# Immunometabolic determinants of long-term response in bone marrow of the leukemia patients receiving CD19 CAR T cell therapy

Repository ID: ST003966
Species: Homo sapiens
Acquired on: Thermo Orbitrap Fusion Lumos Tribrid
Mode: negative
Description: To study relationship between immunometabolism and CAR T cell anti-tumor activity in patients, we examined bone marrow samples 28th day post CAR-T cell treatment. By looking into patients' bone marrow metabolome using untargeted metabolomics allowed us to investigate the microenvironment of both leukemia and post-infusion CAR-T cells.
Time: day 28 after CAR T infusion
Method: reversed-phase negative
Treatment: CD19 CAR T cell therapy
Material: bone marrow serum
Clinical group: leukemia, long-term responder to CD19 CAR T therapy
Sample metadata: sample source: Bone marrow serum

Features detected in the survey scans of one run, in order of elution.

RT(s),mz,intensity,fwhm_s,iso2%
553,394.995,8.7e5,46,-
553,388.986,6.1e5,24,-
553,377.023,6.0e5,66,-
553,421.030,5.5e5,49,-
553,294.982,4.8e5,25,-
553,465.037,4.3e5,61,-
553,541.051,3.8e5,59,-
553,361.030,3.7e5,47,-
553,373.030,3.3e5,37,-
553,403.039,3.2e5,34,-
553,402.984,2.4e5,4,-
554,313.239,1.3e6,4,-
554,415.002,1.1e6,46,-
554,441.037,4.7e5,56,-
554,258.981,3.4e5,14,-
555,271.191,1.3e6,2,-
555,521.043,4.0e5,70,-
556,305.174,7.7e5,4,-
556,554.264,8.7e5,10,-
556,375.026,5.5e5,66,-
556,549.000,3.0e5,8,-
556,535.041,2.3e5,4,-
557,607.350,4.4e5,6,-
557,465.055,3.9e5,60,-
557,473.043,3.8e5,52,-
558,269.002,6.8e5,84,-
558,400.986,5.3e5,38,-
558,392.980,4.1e5,17,-
558,531.047,4.0e5,52,-
558,437.043,3.5e5,10,-
558,378.983,3.1e5,26,-
558,503.053,3.0e5,11,-
558,102.934,2.3e5,10,-
559,435.008,1.2e6,40,-
559,432.993,8.0e5,37,-
559,407.014,7.5e5,48,-
559,473.024,7.0e5,53,-
559,495.046,4.7e5,44,-
559,455.034,4.3e5,49,-
559,415.039,3.5e5,24,-
